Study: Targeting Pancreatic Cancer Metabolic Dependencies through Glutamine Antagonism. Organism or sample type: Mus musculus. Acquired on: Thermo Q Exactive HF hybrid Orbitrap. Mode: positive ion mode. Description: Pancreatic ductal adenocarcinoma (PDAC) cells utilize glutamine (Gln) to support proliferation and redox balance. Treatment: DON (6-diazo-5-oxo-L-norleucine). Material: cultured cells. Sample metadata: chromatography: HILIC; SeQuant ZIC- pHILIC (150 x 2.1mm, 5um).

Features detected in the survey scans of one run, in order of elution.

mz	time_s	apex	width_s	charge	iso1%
130.133	589	3.7e5	6	-	-
173.092	592	2.0e6	13	1	4
282.119	592	4.2e5	22	1	10
244.129	592	2.8e5	14	1	12
234.077	598	1.1e7	58	-	-
385.128	598	1.2e6	14	1	11
344.090	598	4.1e5	11	1	13
144.982	599	5.4e6	447	-	-
146.980	599	2.4e6	65	-	-
122.085	599	7.5e5	5	-	-
70.066	599	4.3e5	5	-	-
203.052	602	9.5e5	18	1	4
247.057	602	2.6e5	13	-	-
166.053	606	7.3e6	13	1	4
188.035	606	1.6e6	12	1	3
149.027	606	9.3e5	12	1	2
203.103	608	3.2e5	14	1	8
213.098	611	3.9e6	5	-	-
406.131	611	4.9e5	14	1	11
147.022	613	4.0e5	12	-	-
235.080	615	6.8e5	44	1	7
236.072	615	3.4e5	60	-	-
104.071	620	6.0e5	60	-	-
205.068	621	1.1e7	15	1	6
183.086	629	6.2e5	10	1	4
213.098	633	5.5e6	20	1	8
214.090	633	3.3e6	83	-	-
292.102	634	2.6e5	11	1	10
274.091	636	4.7e5	11	1	9
310.112	636	4.6e5	10	1	8
212.040	641	2.7e5	14	-	-
711.067	644	3.1e5	10	-	-
340.046	644	2.8e5	12	-	-
338.049	645	3.6e5	12	-	-
713.064	645	3.5e5	12	-	-
715.061	645	2.9e5	10	-	-
125.000	646	1.7e6	6	-	-
121.907	646	2.9e5	11	-	-
121.863	646	2.6e5	18	-	-
258.034	648	1.7e6	8	1	15
